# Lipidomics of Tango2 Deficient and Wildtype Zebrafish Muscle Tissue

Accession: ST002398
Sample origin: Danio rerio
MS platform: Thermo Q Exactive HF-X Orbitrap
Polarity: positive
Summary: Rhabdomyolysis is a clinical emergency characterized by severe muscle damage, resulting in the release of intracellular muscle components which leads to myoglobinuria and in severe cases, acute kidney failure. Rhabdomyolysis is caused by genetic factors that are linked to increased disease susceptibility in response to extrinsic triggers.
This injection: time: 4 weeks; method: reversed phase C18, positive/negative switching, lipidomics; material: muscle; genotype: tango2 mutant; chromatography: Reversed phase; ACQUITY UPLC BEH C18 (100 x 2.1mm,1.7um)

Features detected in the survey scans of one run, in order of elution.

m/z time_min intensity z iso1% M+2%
1586.1183 9.29 7.6e8 1 97 67
838.5384 9.29 1.4e8 1 55 -
806.5700 9.31 4.5e9 1 52 14
1612.1333 9.31 2.5e8 1 96 -
886.5960 9.33 3.9e8 1 57 18
882.6012 9.35 2.4e8 1 52 17
814.5387 9.35 1.5e8 1 51 17
850.5962 9.37 4.2e8 1 55 18
756.5543 9.42 7.1e9 1 47 13
1512.1025 9.42 9.6e8 1 95 46
1538.1180 9.44 1.3e9 1 98 47
782.5696 9.46 6.5e9 1 49 13
1564.1314 9.46 6.1e8 1 88 45
908.6170 9.48 2.1e8 1 61 18
858.6012 9.48 1.6e8 1 53 15
718.5383 9.48 1.1e8 1 44 12
740.5594 9.50 1.3e8 1 51 13
625.5194 9.52 3.2e8 1 46 11
764.5231 9.52 2.3e8 1 48 14
738.5076 9.52 2.2e8 1 47 -
623.5039 9.52 1.4e8 1 41 -
597.4882 9.52 1.3e8 1 46 -
778.5751 9.52 1.2e8 1 52 -
794.5702 9.54 1.1e9 1 51 13
822.6008 9.54 3.0e8 1 54 12
900.6120 9.56 1.4e9 1 60 18
1706.1758 9.56 1.5e8 1 117 72
1600.1360 9.58 2.2e8 1 100 -
806.5701 9.60 1.0e10 1 52 16
1612.1341 9.62 2.2e9 1 108 64
790.5751 9.64 6.5e8 1 49 -
1596.1392 9.64 3.3e8 1 103 56
1638.1493 9.66 1.6e9 1 107 63
1664.1652 9.66 4.0e8 1 106 59
1589.1372 9.66 3.2e8 1 64 -
1550.1197 9.66 1.2e8 1 98 -
1622.1551 9.66 1.1e8 1 113 70
832.5857 9.68 4.7e9 1 54 16
1576.1344 9.70 3.5e8 1 97 62
1602.1483 9.70 3.1e8 1 98 49
778.5752 9.72 2.7e8 1 50 -
1541.1373 9.72 1.4e8 1 52 20
1626.1520 9.72 1.1e8 1 96 96
812.5799 9.72 1.1e8 1 53 14
770.5701 9.74 2.2e9 1 48 13
794.5699 9.74 1.1e9 1 51 19
858.6018 9.74 1.0e9 1 58 18
838.5961 9.74 3.4e8 1 55 15
780.5528 9.76 1.3e8 1 47 -
570.5476 9.76 8.7e7 1 42 6
718.5385 9.78 3.0e8 1 41 11
766.5749 9.80 2.3e9 1 48 13
792.5901 9.80 3.5e8 1 51 -
744.5542 9.80 3.0e8 1 46 12
1472.1101 9.80 1.1e8 1 83 42
706.5385 9.83 1.6e9 1 43 10
876.6118 9.83 4.2e8 1 55 18
651.5348 9.83 2.6e8 1 44 12
902.6269 9.83 1.3e8 1 60 16
764.5231 9.85 9.7e8 1 48 -
790.5386 9.85 5.8e8 1 50 15
623.5037 9.85 5.1e8 1 48 12
649.5195 9.85 3.0e8 1 44 -
1554.0529 9.85 1.2e8 1 113 55
1488.1025 9.85 1.2e8 1 81 -
1528.0380 9.85 1.2e8 1 99 58
1438.0861 9.85 8.6e7 1 87 36
782.5700 9.87 3.2e9 1 49 -
808.5857 9.89 2.4e9 1 50 14
733.5576 9.89 8.2e8 - - -
1590.1496 9.89 2.8e8 1 91 -
1514.1181 9.89 2.7e8 1 102 -
1602.1505 9.89 2.6e8 1 96 55
1564.1345 9.89 2.1e8 1 93 85
1464.1007 9.89 1.1e8 1 84 44
820.5858 9.91 3.1e9 1 54 15
1540.1338 9.91 2.5e8 1 91 -
1552.1352 9.91 2.2e8 1 100 50
1628.1654 9.91 1.7e8 1 106 60
1616.1649 9.91 1.3e8 1 93 54
1640.1657 9.91 1.2e8 1 102 83
1485.1408 9.91 9.9e7 1 96 50
835.6019 9.93 2.5e8 1 31 7
1523.1585 9.93 1.2e8 1 112 62
1511.1552 9.93 1.1e8 1 86 43
703.5753 9.95 1.6e9 1 42 11
722.5124 9.95 1.3e8 1 47 13
1435.1241 9.95 1.2e8 1 90 41
732.5543 9.97 1.9e9 - - -
742.5751 9.97 2.9e8 1 45 6
734.5606 9.97 2.2e8 1 17 3
738.6474 9.97 2.2e8 1 45 11
1461.1395 9.97 9.6e7 1 86 46
852.6120 9.99 8.3e8 1 55 16
1490.1183 9.99 3.0e8 1 90 45
790.5757 9.99 2.8e8 1 51 -
836.5441 10.01 2.5e8 1 52 -
846.6012 10.01 1.3e8 1 51 -
1610.1760 10.01 1.1e8 1 100 57
758.5701 10.03 9.9e9 1 47 12
1516.1341 10.05 1.9e9 1 95 47
1542.1496 10.05 1.3e9 1 97 49
1578.1518 10.05 3.0e8 1 98 57
1605.1697 10.05 1.2e8 - - -
784.5857 10.07 4.5e9 1 49 14
627.5351 10.09 3.9e8 1 46 11
1568.1643 10.09 3.4e8 1 91 52
1576.1708 10.11 3.5e8 1 97 -
1550.1554 10.11 3.1e8 1 94 48
818.6064 10.13 3.7e8 1 54 -
1584.1767 10.13 2.1e8 1 104 56
740.5230 10.13 1.4e8 1 46 13
625.5194 10.13 1.0e8 1 44 -
792.5909 10.15 4.2e9 1 52 14
766.5386 10.15 1.8e8 1 49 15
902.6276 10.15 1.5e8 1 63 19
796.5854 10.17 6.6e8 1 51 -
1600.1707 10.17 3.0e8 1 102 70
808.5859 10.19 4.3e9 1 52 29
1616.1673 10.19 2.5e8 1 98 99
1567.1536 10.19 1.3e8 - - -
1554.1531 10.19 1.1e8 1 95 -
1592.1655 10.21 2.5e8 1 94 63
717.5911 10.21 2.3e8 1 47 12
1642.1816 10.21 1.2e8 1 108 68
846.6011 10.21 1.2e8 1 56 -
834.6014 10.23 1.5e9 1 55 -
741.5911 10.23 5.6e8 1 48 10
748.5282 10.25 8.2e8 1 44 -
705.5912 10.25 2.4e8 1 42 11
780.5905 10.25 2.0e8 1 52 -
766.5753 10.25 9.7e7 1 46 -
720.5542 10.27 1.1e9 1 43 11
753.6138 10.27 3.7e8 1 42 11
778.5388 10.27 2.7e8 1 49 -
774.5442 10.27 2.4e8 1 53 -
1504.1340 10.27 2.0e8 1 92 44
637.5196 10.27 1.5e8 1 47 11
1530.1497 10.29 3.0e8 1 99 47
1569.1687 10.29 2.4e8 1 49 18
742.5391 10.29 1.2e8 1 46 -
1466.1221 10.29 8.6e7 1 91 39
513.5375 10.29 8.6e7 1 41 7
746.5702 10.31 2.3e9 1 48 12
1556.1666 10.31 2.7e8 1 93 45
1492.1362 10.31 1.5e8 1 91 40
601.5196 10.31 8.7e7 1 40 -
772.5859 10.33 3.3e9 1 49 13
1518.1512 10.33 2.5e8 1 93 44
1544.1659 10.33 1.8e8 1 85 44
766.5391 10.37 8.3e8 1 50 14
625.5196 10.37 4.5e8 1 45 -
717.5913 10.37 1.6e8 - - -
814.5955 10.37 1.6e8 1 54 16
692.5593 10.37 1.1e8 1 42 13
1532.0715 10.37 1.1e8 1 98 58
768.5906 10.39 1.5e9 1 50 13
806.6067 10.39 1.3e9 1 51 10
794.6064 10.39 8.5e8 1 52 12
840.6117 10.39 2.7e8 1 50 16
718.5741 10.39 1.5e8 1 50 7
860.6172 10.41 9.4e8 1 56 -
1602.1892 10.41 1.6e8 1 100 61
1640.2025 10.41 1.0e8 1 106 66
1628.2024 10.41 9.4e7 1 93 63
1581.1718 10.44 1.2e8 1 71 40
1694.2130 10.44 9.9e7 1 119 68
834.6017 10.46 9.5e9 1 54 18
1668.1970 10.46 8.2e8 1 107 67
1606.1824 10.46 3.2e8 1 96 54
1644.1972 10.46 1.5e8 1 104 56
822.6014 10.48 5.9e8 1 49 -
818.6068 10.48 1.2e8 - - -
1656.1988 10.48 9.5e7 1 88 60
1569.1694 10.50 9.7e7 - - -
762.5441 10.52 3.9e8 1 50 13
798.6014 10.52 3.8e8 1 51 14
742.5390 10.52 1.7e8 1 45 -
601.5196 10.52 1.3e8 1 41 -
806.6067 10.54 1.5e9 1 52 13
862.6320 10.54 6.3e8 1 55 16
724.5282 10.54 2.0e8 1 43 14
750.5437 10.54 1.9e8 1 47 16
754.5386 10.54 1.1e8 1 46 -
744.5908 10.56 5.8e8 1 47 -
792.5915 10.56 1.8e8 - - -
770.6060 10.56 1.2e8 1 47 -
663.4543 10.58 1.8e9 1 47 11
828.6122 10.58 9.6e8 1 52 17
607.3916 10.58 4.1e8 1 42 9
551.3291 10.58 1.9e8 1 39 7
1342.9293 10.58 1.7e8 1 100 46
495.2662 10.58 1.6e8 1 33 -
854.6278 10.60 1.5e9 1 54 16
750.6011 10.60 9.5e7 1 47 -
824.6103 10.60 9.4e7 1 32 -
794.6061 10.62 4.1e8 1 55 14
782.6063 10.62 1.3e8 1 47 -
1614.2079 10.62 1.2e8 1 92 56
1588.1950 10.62 1.1e8 1 95 50
734.5699 10.66 3.8e9 1 45 12
792.5542 10.66 1.2e9 1 51 14
651.5350 10.66 5.7e8 1 47 -
1468.1336 10.66 3.4e8 1 93 45
1584.1008 10.66 1.8e8 1 101 55
1526.1153 10.66 1.1e8 1 103 -
1494.1492 10.68 1.5e9 1 93 46
1552.1329 10.68 3.0e8 1 101 -
810.6009 10.70 6.3e8 1 50 -
1570.1808 10.70 2.1e8 1 109 -
760.5856 10.72 1.0e10 1 46 12
1520.1653 10.72 2.7e9 1 93 47
1546.1806 10.74 8.2e8 1 97 48
744.5907 10.76 2.1e8 1 46 9
520.5092 10.76 9.4e7 1 39 7
812.6171 10.80 1.3e9 1 52 15
750.5442 10.80 2.2e8 1 47 -
782.6069 10.80 1.9e8 1 45 -
834.6011 10.80 1.6e8 1 59 -
731.6070 10.80 1.5e8 - - -
770.6061 10.80 1.0e8 1 46 -
706.5747 10.80 8.9e7 1 43 11
848.6168 10.82 3.0e8 1 54 20
1598.2136 10.82 1.7e8 1 91 48
732.5885 10.82 8.7e7 1 57 -
786.6016 10.84 8.1e9 1 49 13
1572.1969 10.84 7.8e8 1 98 49
617.5142 10.84 9.1e7 1 42 10
1534.1816 10.89 2.4e8 1 96 41
1560.1974 10.89 1.8e8 1 107 47
653.5507 10.89 1.2e8 1 47 -
748.5856 10.91 2.3e9 1 46 12
820.6221 10.91 1.6e9 1 53 16
768.5545 10.91 1.0e9 1 49 12
627.5350 10.91 5.8e8 1 46 11
794.5693 10.91 1.9e8 1 52 -
1536.1008 10.91 1.4e8 1 97 60
1522.1809 10.93 2.8e8 1 92 47
862.6325 10.93 2.0e8 1 56 -
718.5386 10.93 1.9e8 1 43 11
577.5194 10.93 1.5e8 1 42 9
1594.2176 10.93 1.2e8 1 105 59
1548.1964 10.95 4.7e8 1 101 47
796.6211 10.95 2.6e8 1 49 15
774.6015 10.97 5.9e9 1 48 13
1610.2120 10.97 1.5e8 1 92 57
809.6563 10.97 1.3e8 1 51 17
836.6169 10.99 1.8e9 1 53 24
990.6955 10.99 6.0e8 1 68 23
812.6170 11.01 1.0e9 1 51 -
776.5595 11.03 1.1e9 1 50 -
806.5698 11.03 1.4e8 1 51 -
635.5403 11.03 1.1e8 1 45 -
1553.1137 11.03 1.0e8 1 59 -
744.5542 11.05 3.3e8 1 47 13
603.5352 11.05 2.8e8 1 47 -
808.6221 11.07 1.4e8 1 50 -
824.6162 11.07 1.2e8 1 49 -
744.5908 11.09 3.4e8 1 43 -
778.5747 11.13 3.0e8 1 55 13
637.5560 11.13 1.0e8 1 49 11
1520.2040 11.13 1.0e8 1 87 -
720.5907 11.15 1.2e9 1 44 11
796.6222 11.15 6.3e8 1 50 14
888.6485 11.15 4.0e8 1 59 26
822.6376 11.15 2.6e8 1 52 12
794.5701 11.17 8.4e8 1 50 23
653.5509 11.17 4.3e8 1 46 14
1492.2081 11.17 1.0e8 1 94 73
1466.1916 11.17 8.7e7 1 89 46
746.6066 11.19 3.1e9 1 47 11
862.6329 11.19 5.6e8 1 56 -
800.6170 11.21 9.4e8 1 49 15
838.6325 11.21 5.0e8 1 55 15
770.5701 11.21 2.7e8 1 48 -
629.5508 11.21 9.4e7 1 48 13
782.5694 11.25 9.6e7 1 45 -
752.5595 11.27 4.3e8 1 47 11
732.5543 11.27 8.7e7 1 47 -
772.6214 11.30 4.0e8 1 49 -
758.6066 11.30 1.4e8 1 48 -
856.6431 11.32 2.8e8 1 53 16
850.6319 11.32 1.4e8 1 55 -
702.5435 11.32 1.3e8 1 41 11
992.7107 11.34 1.2e8 1 68 24
814.6325 11.36 1.2e9 1 52 -
734.6062 11.36 1.5e8 1 46 13
820.5849 11.36 1.0e8 1 54 23
337.2737 11.36 9.0e7 1 21 -
762.6009 11.40 2.6e9 1 47 13
822.6376 11.40 1.7e8 1 53 -
1602.2418 11.40 1.6e8 1 99 -
1524.1976 11.40 1.2e8 1 89 46
788.6169 11.42 1.1e10 1 49 15
1576.2274 11.42 1.6e9 1 99 55
1550.2120 11.42 7.2e8 1 96 48
785.6538 11.44 3.1e8 1 47 13
1604.2525 11.46 9.2e7 1 56 28
385.2738 11.48 1.0e8 1 30 -
814.5958 11.50 3.9e8 1 50 13
816.6424 11.50 2.8e8 1 37 9
992.7112 11.50 2.8e8 1 65 25
673.5769 11.50 2.0e8 1 49 11
811.6696 11.52 1.0e9 1 53 15
759.6382 11.52 6.6e8 - - -
840.6482 11.52 4.3e8 1 53 17
778.5753 11.52 2.4e8 1 49 -
876.6483 11.52 2.2e8 1 57 18
734.6062 11.52 1.2e8 - - -
548.5404 11.52 8.7e7 1 43 8
760.6237 11.54 5.4e8 1 50 -
890.6636 11.54 1.6e8 1 57 -
1018.7274 11.58 5.5e9 1 69 25
627.5351 11.58 1.1e8 1 45 -
776.6169 11.63 7.1e8 1 47 13
746.5703 11.63 6.2e8 1 44 15
605.5509 11.63 6.0e8 1 44 9
1492.1333 11.63 1.0e8 1 91 48
837.6861 11.63 9.2e7 1 52 16
799.6693 11.65 4.4e8 1 52 14
866.6636 11.65 3.3e8 1 53 16
864.6483 11.65 1.6e8 1 57 -
823.6699 11.67 5.2e8 - - -
686.5724 11.67 3.4e8 1 48 11
669.5459 11.67 2.5e8 1 48 13
341.3052 11.67 2.2e8 1 23 -
385.2739 11.69 1.4e8 1 31 -
691.5276 11.69 9.5e7 1 46 12
774.6560 11.71 1.8e8 - - -
825.6850 11.71 1.7e8 1 51 14
797.6543 11.73 4.1e8 1 50 -
565.5672 11.73 1.3e8 1 41 8
831.6958 11.73 1.2e8 1 53 15
802.6330 11.75 1.2e9 1 50 15
772.6225 11.75 1.8e8 - - -
780.5909 11.75 1.5e8 1 49 -
916.6801 11.77 6.4e8 1 59 27
773.6545 11.84 1.0e9 - - -
890.6643 11.84 4.2e8 1 57 29
748.6219 11.84 2.2e8 1 46 13
774.6398 11.86 2.6e9 1 45 11
798.6012 11.86 3.1e8 1 50 14
828.6487 11.86 2.4e8 1 50 13
656.6193 11.88 8.8e7 1 44 11
341.3052 11.90 2.4e8 1 24 -
662.5723 11.92 3.0e8 1 45 10
645.5457 11.92 2.6e8 1 44 11
667.5278 11.92 1.5e8 1 44 11
577.5195 11.94 5.1e8 1 42 9
339.2895 11.94 4.4e8 1 23 -
603.5351 11.94 2.8e8 1 41 -
313.2737 11.94 2.5e8 1 21 -
612.5566 11.94 1.7e8 1 43 9
551.5038 11.94 1.0e8 1 39 8
730.5748 11.96 2.9e8 1 46 12
617.5120 11.96 1.4e8 1 40 9
638.5723 11.96 1.1e8 1 44 10
892.6787 11.98 1.3e8 1 58 -
842.6638 12.01 1.2e9 1 53 15
816.6482 12.03 2.1e9 1 51 14
811.6695 12.03 2.2e8 1 50 -
866.6632 12.03 1.2e8 1 52 -
790.6322 12.05 8.7e8 1 48 14
1020.7423 12.07 1.1e9 1 68 24
670.6344 12.07 1.4e8 1 42 10
813.6850 12.09 3.9e9 1 53 15
868.6793 12.09 7.5e8 1 51 16
835.6660 12.09 9.7e7 1 56 -
1046.7581 12.13 3.6e8 1 68 25
894.6942 12.13 2.4e8 1 59 17
839.7007 12.13 1.9e8 1 54 15
904.6792 12.13 1.8e8 1 60 19
787.6695 12.15 3.3e9 1 49 14
385.2738 12.15 1.1e8 1 26 -
782.6513 12.17 1.6e8 1 52 -
918.6944 12.17 1.2e8 1 56 -
809.6508 12.17 9.2e7 1 50 -
858.6611 12.19 3.3e8 1 61 17
628.6031 12.19 1.4e8 1 46 -
576.5719 12.19 1.4e8 1 43 8
892.6791 12.22 1.9e8 1 57 -
792.6722 12.24 1.4e8 1 62 19
832.6674 12.24 9.4e7 1 39 -
655.5666 12.26 1.0e8 1 46 14
827.7008 12.28 4.4e8 1 52 14
647.5615 12.30 2.1e8 1 44 -
856.6795 12.30 2.1e8 1 54 10
766.6564 12.30 1.4e8 1 49 14
868.6805 12.32 3.1e8 1 56 17
815.7006 12.32 2.4e8 1 54 15
830.6643 12.34 3.8e8 1 52 -
804.6487 12.34 3.5e8 1 48 24
825.6856 12.34 3.0e8 1 55 -
944.7101 12.34 1.3e8 1 56 -
946.7242 12.34 1.2e8 1 58 18
796.6686 12.34 9.9e7 1 52 -
834.6617 12.34 9.0e7 1 66 49
684.6505 12.37 1.7e8 1 48 11
884.6769 12.37 1.4e8 1 65 -
666.6400 12.37 1.2e8 1 48 11
